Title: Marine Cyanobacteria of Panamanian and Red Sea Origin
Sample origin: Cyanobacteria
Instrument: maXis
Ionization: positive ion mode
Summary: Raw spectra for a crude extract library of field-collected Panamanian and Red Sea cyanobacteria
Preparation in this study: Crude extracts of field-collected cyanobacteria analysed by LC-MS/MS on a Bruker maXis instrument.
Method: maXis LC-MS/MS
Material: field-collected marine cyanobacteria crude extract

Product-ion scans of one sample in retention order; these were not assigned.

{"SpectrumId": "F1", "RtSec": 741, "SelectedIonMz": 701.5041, "peak_list": {"173.117": 6, "221.260": 5, "236.156": 6, "256.128": 9, "257.135": 7, "274.143": 6, "275.118": 6, "302.135": 8, "303.132": 5, "320.153": 20, "347.191": 6, "348.173": 5, "431.250": 5, "445.277": 5, "459.320": 9, "460.315": 5, "460.355": 6, "488.290": 5, "528.322": 9, "589.377": 8, "640.443": 6, "662.830": 5, "697.651": 15, "698.465": 6, "698.572": 6, "699.472": 6, "699.579": 8, "701.506": 100}}

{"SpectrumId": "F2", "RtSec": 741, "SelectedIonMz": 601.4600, "peak_list": {"177.089": 100, "178.090": 7, "179.104": 4, "191.103": 4, "193.120": 58, "194.125": 6, "207.136": 4, "223.128": 14, "224.130": 5, "249.146": 5, "295.188": 17, "296.191": 4, "311.217": 5, "337.235": 25, "338.234": 6, "367.244": 17, "368.253": 4, "409.290": 10, "410.297": 4, "455.335": 67, "456.338": 10, "457.336": 4, "497.380": 13, "527.392": 11, "528.392": 5, "599.414": 4, "599.460": 5, "601.458": 9}}

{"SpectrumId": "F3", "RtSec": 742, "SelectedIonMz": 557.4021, "peak_list": {"107.087": 37, "177.088": 57, "193.117": 30, "194.119": 36, "252.230": 35, "266.294": 35, "282.280": 28, "295.192": 60, "302.242": 35, "305.206": 51, "337.234": 27, "383.279": 31, "515.410": 50, "531.405": 26, "536.525": 47, "539.429": 29, "554.289": 31, "554.399": 23, "554.500": 100, "555.292": 40, "555.404": 30}}

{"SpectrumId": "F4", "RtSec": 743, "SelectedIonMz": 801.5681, "peak_list": {"146.118": 6, "199.163": 5, "227.201": 2, "228.204": 5, "230.152": 3, "237.165": 4, "245.079": 3, "249.113": 4, "265.107": 2, "287.094": 3, "305.116": 3, "309.096": 2, "311.108": 5, "339.219": 4, "388.271": 4, "392.176": 4, "394.755": 4, "421.678": 4, "508.362": 4, "597.425": 3, "640.409": 3, "745.483": 8, "746.478": 3, "765.529": 3, "798.649": 3, "799.539": 9, "799.630": 6, "801.572": 100}}

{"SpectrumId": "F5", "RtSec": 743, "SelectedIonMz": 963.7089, "peak_list": {"101.993": 4, "136.109": 4, "165.125": 3, "261.216": 3, "279.233": 6, "283.722": 4, "317.209": 3, "319.225": 13, "320.230": 5, "352.190": 3, "413.325": 8, "435.309": 13, "549.369": 6, "551.390": 25, "552.387": 12, "616.471": 3, "731.549": 14, "732.543": 8, "845.607": 4, "847.624": 26, "848.643": 5, "849.619": 3, "942.733": 3, "959.607": 4, "960.609": 3, "960.733": 3, "961.705": 12, "963.711": 100}}

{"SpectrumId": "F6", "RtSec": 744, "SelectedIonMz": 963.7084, "peak_list": {"209.154": 3, "317.205": 6, "319.227": 26, "320.226": 6, "414.326": 3, "434.311": 3, "435.308": 14, "436.313": 4, "549.381": 5, "550.382": 4, "551.390": 22, "552.392": 13, "615.456": 4, "729.536": 4, "730.541": 3, "731.542": 12, "732.552": 11, "733.551": 4, "845.605": 9, "847.624": 18, "848.628": 11, "849.632": 3, "942.736": 4, "959.659": 3, "960.611": 4, "960.667": 5, "961.697": 28, "963.708": 100}}

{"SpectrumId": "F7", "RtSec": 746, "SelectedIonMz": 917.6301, "peak_list": {"194.135": 6, "252.113": 5, "263.165": 6, "289.070": 6, "312.299": 5, "333.098": 7, "351.107": 17, "352.111": 6, "425.181": 7, "469.328": 14, "470.333": 6, "477.323": 7, "521.243": 5, "536.383": 6, "689.421": 6, "725.500": 7, "745.490": 5, "747.499": 6, "806.498": 5, "854.598": 6, "857.609": 15, "858.614": 9, "913.588": 6, "914.590": 15, "914.662": 18, "915.204": 5, "915.605": 15, "917.631": 100}}

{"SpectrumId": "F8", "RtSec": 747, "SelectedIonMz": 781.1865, "peak_list": {"167.055": 3, "208.034": 3, "223.065": 3, "224.068": 3, "225.057": 3, "281.051": 5, "285.012": 6, "286.011": 2, "297.080": 3, "298.082": 4, "299.064": 13, "300.062": 7, "301.063": 3, "355.070": 8, "356.075": 6, "357.069": 8, "359.034": 4, "360.031": 3, "361.026": 3, "371.104": 8, "372.106": 9, "373.100": 8, "445.121": 4, "446.118": 6, "447.116": 7, "505.109": 2, "779.601": 3, "781.190": 100}}

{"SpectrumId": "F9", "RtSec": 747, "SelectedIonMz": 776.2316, "peak_list": {"149.045": 22, "223.065": 32, "225.044": 16, "266.999": 24, "281.052": 27, "282.054": 10, "285.009": 27, "286.011": 11, "297.086": 18, "299.063": 31, "300.063": 14, "301.063": 14, "341.018": 14, "342.020": 10, "355.070": 61, "356.071": 22, "359.029": 27, "360.030": 13, "371.102": 100, "372.104": 25, "373.097": 19, "429.091": 18, "445.123": 53, "446.120": 25, "447.119": 12, "503.112": 34, "519.142": 10, "776.231": 11}}

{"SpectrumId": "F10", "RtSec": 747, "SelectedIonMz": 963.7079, "peak_list": {"103.073": 7, "317.209": 13, "318.212": 9, "319.224": 26, "320.234": 7, "411.318": 10, "433.294": 13, "434.289": 8, "435.304": 27, "549.376": 18, "550.372": 8, "551.393": 20, "552.395": 11, "727.504": 11, "729.528": 12, "730.547": 13, "731.539": 14, "843.609": 14, "844.605": 10, "845.606": 15, "846.612": 21, "847.617": 20, "848.621": 12, "959.681": 27, "960.681": 27, "961.693": 100, "961.912": 9, "963.711": 82}}

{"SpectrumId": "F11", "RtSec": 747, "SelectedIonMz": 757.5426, "peak_list": {"132.101": 7, "149.048": 5, "161.120": 3, "199.174": 5, "223.155": 5, "227.208": 8, "236.149": 4, "281.057": 3, "299.071": 4, "299.180": 5, "313.270": 7, "325.098": 5, "371.101": 4, "406.325": 8, "445.138": 4, "447.312": 5, "457.316": 4, "474.378": 5, "492.303": 6, "503.120": 5, "692.492": 3, "753.604": 6, "754.637": 8, "755.499": 10, "755.624": 7, "755.671": 4, "757.544": 100}}

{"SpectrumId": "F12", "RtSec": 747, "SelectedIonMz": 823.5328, "peak_list": {"101.995": 6, "107.085": 6, "197.139": 5, "203.051": 6, "206.132": 7, "219.153": 9, "238.085": 6, "243.084": 9, "258.124": 7, "295.237": 6, "311.137": 6, "335.220": 6, "395.235": 6, "420.201": 6, "477.281": 5, "519.291": 16, "520.298": 9, "545.307": 11, "593.283": 6, "647.493": 6, "768.539": 13, "819.525": 6, "819.586": 5, "820.302": 5, "820.561": 13, "820.713": 5, "821.578": 20, "823.534": 100}}

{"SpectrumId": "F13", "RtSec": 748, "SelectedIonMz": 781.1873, "peak_list": {"223.063": 7, "225.049": 3, "266.999": 5, "281.051": 3, "283.049": 3, "285.009": 6, "286.009": 2, "287.008": 3, "297.081": 2, "299.061": 6, "300.063": 4, "301.058": 3, "355.071": 7, "356.070": 6, "357.068": 6, "358.068": 2, "359.030": 5, "361.029": 3, "371.099": 6, "372.101": 5, "373.099": 7, "374.097": 3, "429.090": 2, "445.122": 3, "446.119": 4, "447.118": 4, "448.119": 2, "781.187": 100}}

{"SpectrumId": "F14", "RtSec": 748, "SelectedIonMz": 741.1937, "peak_list": {"147.066": 14, "149.044": 33, "221.085": 17, "225.043": 9, "239.094": 24, "281.051": 48, "282.052": 15, "283.047": 8, "285.011": 8, "299.062": 100, "300.062": 22, "301.061": 19, "326.966": 8, "341.018": 18, "342.017": 8, "344.976": 17, "355.070": 30, "356.070": 12, "359.028": 28, "360.030": 10, "415.035": 18, "429.089": 42, "430.090": 21, "431.085": 14, "503.107": 75, "504.107": 34, "505.106": 21, "506.107": 9}}

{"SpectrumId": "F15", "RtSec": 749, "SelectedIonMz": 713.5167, "peak_list": {"163.146": 1, "227.199": 3, "233.086": 1, "236.150": 4, "456.367": 3, "457.368": 1, "461.307": 2, "472.358": 4, "473.360": 2, "474.372": 4, "475.382": 2, "499.347": 2, "513.346": 3, "530.412": 2, "535.277": 2, "547.697": 2, "589.832": 2, "677.538": 2, "692.644": 2, "709.558": 3, "709.603": 2, "709.643": 1, "710.588": 12, "711.460": 2, "711.594": 3, "711.682": 3, "713.515": 100}}

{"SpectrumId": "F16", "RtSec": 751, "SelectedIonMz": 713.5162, "peak_list": {"54.002": 3, "171.113": 3, "194.082": 3, "236.149": 8, "238.229": 3, "266.144": 3, "282.283": 4, "299.052": 3, "312.146": 2, "350.196": 6, "351.192": 3, "352.284": 2, "380.321": 2, "434.225": 2, "454.349": 3, "472.364": 4, "473.373": 4, "474.379": 12, "475.384": 9, "522.498": 3, "709.564": 3, "709.637": 5, "710.463": 3, "710.595": 14, "711.434": 4, "711.531": 8, "711.601": 17, "713.516": 100}}

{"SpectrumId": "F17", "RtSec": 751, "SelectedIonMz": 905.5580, "peak_list": {"175.079": 8, "285.108": 14, "303.121": 10, "309.135": 9, "313.105": 10, "321.134": 14, "327.245": 8, "331.117": 17, "349.130": 23, "350.142": 13, "360.177": 15, "367.146": 11, "369.140": 11, "370.155": 8, "388.175": 9, "406.195": 12, "629.246": 10, "843.575": 9, "845.527": 12, "846.533": 12, "848.565": 11, "887.202": 8, "901.586": 10, "901.647": 14, "902.601": 72, "903.112": 10, "903.594": 44, "905.559": 100}}

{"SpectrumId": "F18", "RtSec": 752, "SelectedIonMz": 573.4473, "peak_list": {"124.085": 12, "262.168": 8, "280.224": 7, "319.222": 17, "320.232": 6, "570.309": 7, "570.518": 10, "571.301": 7, "571.417": 17, "571.481": 13, "573.447": 100}}

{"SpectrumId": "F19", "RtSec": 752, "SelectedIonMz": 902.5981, "peak_list": {"108.079": 7, "285.112": 13, "303.127": 13, "314.176": 7, "321.130": 9, "331.119": 18, "342.177": 9, "349.128": 34, "350.134": 13, "360.179": 13, "388.179": 10, "404.195": 7, "407.190": 10, "424.210": 12, "462.265": 8, "561.255": 10, "565.240": 13, "609.270": 8, "670.422": 8, "735.529": 9, "770.333": 7, "824.624": 8, "842.581": 13, "843.565": 12, "844.503": 8, "899.583": 14, "900.583": 9, "902.597": 100}}

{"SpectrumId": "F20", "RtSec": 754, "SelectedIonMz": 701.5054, "peak_list": {"236.156": 6, "256.127": 6, "264.265": 5, "277.075": 6, "347.187": 5, "375.183": 9, "376.173": 7, "431.266": 5, "432.225": 5, "436.273": 6, "445.125": 5, "459.321": 9, "460.322": 6, "488.299": 6, "575.388": 5, "589.383": 9, "594.403": 5, "645.452": 11, "698.497": 5, "698.579": 8, "698.632": 5, "698.996": 8, "699.341": 5, "699.421": 7, "699.484": 8, "699.592": 5, "699.983": 9, "701.509": 100}}

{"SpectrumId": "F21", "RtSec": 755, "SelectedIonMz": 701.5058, "peak_list": {"91.093": 5, "146.121": 7, "250.145": 6, "306.140": 4, "375.184": 6, "376.178": 8, "377.172": 8, "431.244": 5, "459.320": 8, "460.314": 5, "460.365": 5, "461.312": 5, "473.774": 5, "476.740": 4, "482.264": 6, "487.325": 7, "516.385": 4, "589.383": 19, "590.376": 6, "594.396": 6, "686.545": 4, "698.489": 7, "698.690": 5, "698.998": 6, "699.394": 7, "699.504": 14, "699.600": 8, "701.506": 100}}

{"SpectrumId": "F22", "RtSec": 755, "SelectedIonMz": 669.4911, "peak_list": {"144.101": 6, "165.093": 5, "177.087": 6, "283.270": 4, "297.095": 6, "393.298": 5, "561.330": 7, "563.423": 5, "595.461": 5, "665.477": 7, "666.494": 8, "666.585": 6, "667.413": 4, "667.500": 6, "667.600": 8, "669.490": 100}}

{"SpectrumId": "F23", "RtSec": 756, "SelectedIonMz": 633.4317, "peak_list": {"152.118": 6, "165.087": 6, "185.134": 6, "223.122": 6, "353.116": 4, "382.281": 6, "409.182": 11, "410.187": 5, "411.207": 5, "521.308": 22, "522.308": 8, "523.315": 8, "573.334": 6, "573.411": 4, "630.413": 5, "630.567": 4, "631.433": 16, "633.435": 100}}

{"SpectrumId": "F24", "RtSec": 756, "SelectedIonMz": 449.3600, "peak_list": {"107.084": 10, "114.090": 6, "124.076": 5, "134.095": 6, "140.075": 4, "149.022": 39, "165.086": 4, "167.034": 4, "177.086": 8, "194.155": 10, "195.105": 6, "208.112": 5, "222.150": 18, "223.152": 7, "224.121": 8, "266.182": 6, "289.188": 5, "304.194": 7, "307.190": 4, "334.222": 6, "446.361": 12, "447.295": 10, "447.365": 14, "449.361": 100}}

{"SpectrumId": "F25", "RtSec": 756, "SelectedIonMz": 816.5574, "peak_list": {"231.099": 6, "249.110": 7, "259.097": 12, "261.110": 10, "264.096": 7, "277.106": 13, "287.091": 12, "293.173": 11, "305.104": 35, "323.113": 54, "324.111": 11, "362.159": 11, "380.177": 7, "587.354": 7, "588.357": 6, "644.401": 8, "649.404": 6, "704.432": 7, "707.404": 11, "756.535": 13, "757.548": 10, "759.502": 18, "760.499": 11, "761.511": 6, "813.562": 7, "814.545": 17, "814.615": 8, "816.557": 100}}

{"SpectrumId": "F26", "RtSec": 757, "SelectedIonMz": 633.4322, "peak_list": {"151.070": 4, "183.138": 4, "193.046": 7, "193.120": 4, "196.059": 4, "349.173": 5, "353.112": 3, "409.183": 11, "411.218": 4, "465.229": 4, "473.367": 3, "521.314": 13, "522.311": 7, "523.324": 9, "631.362": 3, "631.439": 11, "631.493": 8, "633.431": 100}}

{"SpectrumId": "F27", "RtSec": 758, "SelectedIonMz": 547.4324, "peak_list": {"155.066": 5, "177.084": 4, "210.184": 3, "228.217": 3, "291.186": 9, "292.200": 3, "298.349": 3, "319.219": 3, "369.285": 4, "458.479": 4, "527.498": 4, "545.361": 11, "545.449": 10, "547.432": 100}}

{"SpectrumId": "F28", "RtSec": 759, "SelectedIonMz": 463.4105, "peak_list": {"139.036": 7, "214.124": 6, "245.120": 7, "251.163": 7, "280.253": 5, "307.188": 5, "445.391": 5, "460.310": 4, "460.398": 5, "461.387": 5, "463.413": 100}}

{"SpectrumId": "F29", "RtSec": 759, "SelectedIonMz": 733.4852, "peak_list": {"207.102": 6, "233.081": 3, "235.096": 5, "251.091": 4, "279.087": 18, "280.090": 4, "297.101": 4, "353.163": 2, "362.236": 2, "380.315": 5, "439.389": 2, "449.213": 4, "505.270": 3, "509.229": 3, "510.232": 2, "547.294": 3, "561.335": 9, "562.335": 4, "617.403": 2, "618.399": 3, "621.363": 14, "622.360": 3, "673.466": 6, "674.472": 4, "675.476": 3, "730.525": 6, "731.520": 3, "733.487": 100}}

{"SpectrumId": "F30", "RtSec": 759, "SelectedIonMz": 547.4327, "peak_list": {"210.184": 4, "270.244": 4, "291.192": 15, "292.197": 2, "293.197": 3, "298.340": 5, "299.352": 2, "526.500": 2, "544.341": 2, "544.505": 1, "545.367": 6, "545.414": 7, "545.492": 4, "547.435": 100}}

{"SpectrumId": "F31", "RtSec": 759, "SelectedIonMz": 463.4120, "peak_list": {"59.905": 6, "181.005": 5, "229.130": 5, "261.139": 6, "364.363": 5, "461.400": 4, "463.412": 100}}

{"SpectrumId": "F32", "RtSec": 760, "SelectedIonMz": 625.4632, "peak_list": {"167.107": 10, "253.271": 7, "264.265": 7, "290.160": 9, "310.274": 5, "311.294": 6, "312.297": 5, "402.284": 7, "425.257": 5, "604.600": 5, "605.482": 5, "605.607": 9, "607.491": 5, "622.375": 6, "622.515": 5, "623.554": 5, "625.466": 100}}

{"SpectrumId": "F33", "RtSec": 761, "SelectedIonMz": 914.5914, "peak_list": {"351.109": 4, "354.170": 4, "360.175": 5, "372.180": 9, "383.170": 4, "400.179": 6, "418.186": 7, "419.191": 3, "465.427": 4, "477.320": 4, "575.261": 5, "635.284": 6, "657.351": 7, "658.350": 4, "659.359": 8, "660.355": 4, "742.473": 4, "751.524": 4, "854.570": 6, "855.586": 6, "856.595": 6, "856.641": 3, "858.621": 3, "910.628": 5, "911.655": 3, "912.655": 5, "912.717": 5, "914.594": 100}}

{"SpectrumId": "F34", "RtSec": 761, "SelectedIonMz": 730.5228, "peak_list": {"182.077": 11, "207.101": 21, "215.073": 11, "217.086": 22, "233.081": 29, "235.097": 34, "251.092": 16, "252.097": 10, "261.075": 19, "279.087": 100, "280.091": 24, "297.098": 51, "353.158": 16, "449.215": 9, "505.276": 12, "539.359": 9, "561.342": 37, "562.342": 17, "617.398": 13, "618.399": 15, "621.363": 21, "673.466": 46, "674.468": 17, "675.471": 8, "727.520": 13, "727.642": 10, "728.517": 14, "730.524": 70}}

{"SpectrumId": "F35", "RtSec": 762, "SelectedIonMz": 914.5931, "peak_list": {"287.082": 6, "332.182": 7, "333.097": 6, "336.156": 5, "351.110": 8, "354.166": 8, "361.178": 5, "364.155": 5, "372.180": 7, "378.187": 7, "379.194": 7, "383.172": 5, "389.200": 7, "400.180": 9, "418.190": 14, "419.186": 11, "575.259": 5, "592.281": 5, "659.348": 6, "745.464": 5, "794.544": 7, "804.477": 5, "854.576": 9, "855.584": 9, "856.596": 10, "911.614": 6, "912.662": 7, "914.593": 100}}

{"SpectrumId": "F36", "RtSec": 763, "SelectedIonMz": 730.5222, "peak_list": {"189.091": 21, "205.086": 13, "207.101": 21, "215.070": 8, "217.084": 16, "233.080": 43, "235.095": 25, "251.091": 11, "261.078": 12, "262.081": 9, "279.087": 100, "280.090": 13, "297.096": 28, "335.219": 11, "409.223": 14, "449.220": 14, "505.275": 11, "561.342": 57, "562.349": 16, "617.395": 14, "618.403": 16, "621.365": 17, "622.369": 9, "673.468": 41, "674.471": 26, "727.537": 11, "728.505": 17, "730.521": 100}}

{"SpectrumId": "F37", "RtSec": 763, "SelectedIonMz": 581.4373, "peak_list": {"252.112": 4, "297.296": 5, "324.290": 4, "533.403": 12, "534.406": 7, "578.432": 4, "579.401": 5, "579.452": 5, "581.439": 100}}

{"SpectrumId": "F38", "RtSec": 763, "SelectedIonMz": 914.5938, "peak_list": {"286.181": 5, "293.173": 5, "314.172": 6, "336.160": 6, "351.110": 7, "352.111": 7, "354.173": 11, "360.178": 5, "378.193": 5, "382.166": 5, "383.167": 5, "400.172": 9, "415.216": 6, "418.184": 15, "591.254": 4, "635.277": 6, "636.277": 6, "639.276": 5, "746.488": 6, "798.520": 5, "854.573": 23, "855.580": 9, "856.595": 8, "857.597": 13, "911.628": 6, "912.585": 6, "912.650": 9, "914.594": 100}}

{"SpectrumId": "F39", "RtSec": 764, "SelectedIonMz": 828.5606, "peak_list": {"118.124": 13, "128.108": 12, "236.149": 11, "261.154": 8, "283.155": 9, "284.162": 9, "290.174": 8, "295.104": 7, "316.153": 10, "318.167": 10, "328.159": 8, "334.161": 12, "337.124": 7, "367.246": 16, "436.980": 10, "450.288": 8, "475.302": 9, "553.396": 9, "593.385": 6, "607.350": 9, "656.413": 11, "720.466": 8, "768.531": 14, "769.541": 9, "770.554": 16, "824.597": 10, "825.574": 8, "828.557": 100}}

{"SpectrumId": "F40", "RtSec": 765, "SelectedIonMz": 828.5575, "peak_list": {"175.132": 4, "260.163": 6, "284.161": 5, "288.158": 7, "295.121": 8, "302.174": 5, "303.182": 6, "306.165": 5, "328.155": 7, "329.160": 6, "332.152": 6, "334.164": 11, "335.163": 4, "347.139": 4, "356.148": 6, "374.158": 12, "375.163": 7, "409.288": 4, "636.451": 4, "656.405": 8, "658.429": 7, "716.432": 8, "768.540": 13, "769.545": 11, "770.551": 12, "771.552": 7, "826.564": 6, "828.559": 100}}

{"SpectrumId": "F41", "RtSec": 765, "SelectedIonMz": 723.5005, "peak_list": {"116.075": 14, "191.123": 7, "237.864": 6, "244.134": 10, "279.081": 6, "283.286": 6, "292.113": 5, "311.247": 8, "336.312": 9, "378.313": 6, "380.320": 20, "439.386": 7, "440.395": 8, "469.278": 15, "472.359": 8, "489.420": 8, "495.287": 12, "509.397": 7, "522.467": 7, "616.381": 7, "666.538": 6, "719.474": 9, "719.626": 10, "720.479": 8, "720.631": 13, "721.514": 15, "721.647": 48, "723.500": 100}}

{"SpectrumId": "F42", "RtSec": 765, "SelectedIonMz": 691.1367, "peak_list": {"116.070": 9, "177.090": 6, "224.061": 9, "225.048": 7, "227.210": 7, "266.995": 10, "301.061": 9, "350.274": 8, "355.078": 6, "356.071": 6, "357.074": 11, "372.104": 7, "380.310": 12, "385.702": 6, "410.376": 6, "430.084": 8, "431.094": 6, "463.223": 6, "584.272": 6, "620.461": 7, "687.169": 6, "687.479": 9, "688.185": 9, "688.466": 11, "688.508": 7, "688.580": 7, "689.496": 27, "691.135": 100}}

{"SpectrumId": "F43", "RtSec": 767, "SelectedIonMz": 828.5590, "peak_list": {"249.111": 4, "260.165": 6, "277.109": 8, "295.118": 6, "302.175": 7, "306.161": 5, "328.158": 10, "334.165": 16, "346.169": 6, "350.161": 5, "374.162": 20, "392.170": 5, "656.412": 10, "657.426": 11, "658.433": 7, "712.468": 6, "716.438": 8, "718.453": 6, "719.453": 5, "768.540": 16, "769.539": 6, "770.548": 10, "771.564": 5, "773.517": 5, "825.560": 8, "825.724": 5, "826.550": 5, "828.561": 100}}

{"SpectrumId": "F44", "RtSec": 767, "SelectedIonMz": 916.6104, "peak_list": {"293.176": 7, "314.177": 7, "321.136": 7, "322.130": 6, "330.164": 7, "332.188": 12, "333.099": 6, "354.166": 6, "358.167": 10, "360.182": 9, "361.184": 11, "378.193": 6, "400.178": 6, "418.188": 6, "579.263": 7, "606.235": 8, "635.287": 7, "744.460": 7, "749.522": 10, "854.578": 12, "855.579": 13, "856.584": 11, "857.609": 8, "912.644": 8, "913.633": 13, "914.596": 45, "914.732": 6, "916.613": 100}}

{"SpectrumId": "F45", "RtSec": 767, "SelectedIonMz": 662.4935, "peak_list": {"103.042": 7, "175.137": 6, "308.191": 5, "309.174": 4, "326.119": 4, "336.181": 9, "337.160": 7, "338.166": 5, "420.313": 16, "421.308": 5, "438.250": 8, "439.261": 5, "449.280": 5, "534.254": 6, "550.372": 30, "551.378": 7, "658.900": 6, "659.469": 14, "660.437": 4, "660.483": 10, "660.532": 7, "662.495": 100}}

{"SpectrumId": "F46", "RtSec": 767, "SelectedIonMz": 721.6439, "peak_list": {"108.083": 8, "116.070": 11, "122.098": 8, "123.938": 9, "126.006": 9, "162.141": 10, "175.148": 7, "247.245": 10, "352.284": 11, "378.304": 8, "380.319": 47, "381.319": 9, "398.323": 7, "439.390": 23, "440.389": 10, "469.276": 6, "472.366": 9, "482.354": 9, "486.385": 7, "502.415": 6, "648.518": 7, "685.461": 6, "718.506": 8, "719.491": 15, "719.632": 12, "719.760": 7, "721.646": 100}}

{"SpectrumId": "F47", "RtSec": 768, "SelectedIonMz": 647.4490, "peak_list": {"149.061": 3, "165.056": 2, "190.121": 2, "191.127": 2, "193.050": 3, "211.061": 8, "227.112": 2, "229.072": 2, "244.134": 2, "245.115": 2, "276.160": 2, "286.145": 8, "304.158": 3, "322.164": 1, "363.172": 2, "423.199": 6, "424.202": 4, "461.253": 2, "475.306": 2, "518.345": 2, "535.326": 20, "536.327": 7, "537.330": 2, "587.432": 2, "588.429": 2, "643.581": 2, "645.488": 2, "647.450": 100}}

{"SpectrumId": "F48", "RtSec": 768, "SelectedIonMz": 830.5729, "peak_list": {"249.114": 11, "260.166": 6, "277.108": 13, "278.112": 6, "288.160": 6, "295.117": 16, "296.124": 5, "306.169": 5, "316.162": 4, "328.153": 4, "332.148": 7, "334.168": 22, "374.154": 12, "375.173": 8, "477.321": 4, "656.409": 7, "657.411": 10, "658.432": 13, "710.540": 4, "718.447": 5, "768.540": 16, "769.549": 6, "770.552": 10, "771.558": 8, "773.518": 5, "827.634": 7, "828.561": 85, "830.576": 100}}

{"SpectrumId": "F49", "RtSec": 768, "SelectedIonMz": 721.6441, "peak_list": {"116.070": 11, "237.151": 6, "265.255": 11, "282.278": 5, "294.140": 5, "315.184": 7, "362.301": 5, "379.306": 5, "380.315": 62, "381.320": 9, "382.327": 5, "431.086": 9, "433.343": 6, "439.397": 9, "440.383": 4, "472.361": 7, "488.389": 6, "658.495": 9, "718.475": 7, "719.479": 7, "719.632": 18, "721.642": 100}}

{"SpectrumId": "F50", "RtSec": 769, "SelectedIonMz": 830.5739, "peak_list": {"226.129": 3, "231.100": 6, "242.153": 4, "249.117": 4, "260.159": 4, "277.106": 6, "288.163": 5, "295.117": 17, "304.152": 4, "306.167": 6, "334.164": 15, "335.166": 4, "374.164": 9, "598.418": 5, "601.394": 4, "656.411": 6, "658.429": 8, "659.435": 5, "661.389": 3, "718.445": 6, "719.464": 4, "768.537": 12, "769.550": 8, "770.550": 16, "771.552": 6, "773.517": 6, "828.559": 47, "830.573": 100}}

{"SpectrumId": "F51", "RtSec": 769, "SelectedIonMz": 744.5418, "peak_list": {"116.070": 7, "118.124": 11, "122.094": 8, "202.129": 8, "235.151": 7, "249.112": 8, "251.087": 8, "286.849": 7, "306.182": 8, "308.147": 9, "309.149": 8, "311.257": 20, "352.182": 7, "406.338": 22, "407.334": 15, "495.291": 33, "518.273": 10, "520.281": 10, "565.478": 12, "572.389": 7, "630.393": 14, "631.393": 8, "632.410": 24, "633.408": 10, "689.507": 8, "742.525": 35, "742.625": 18, "744.539": 100}}
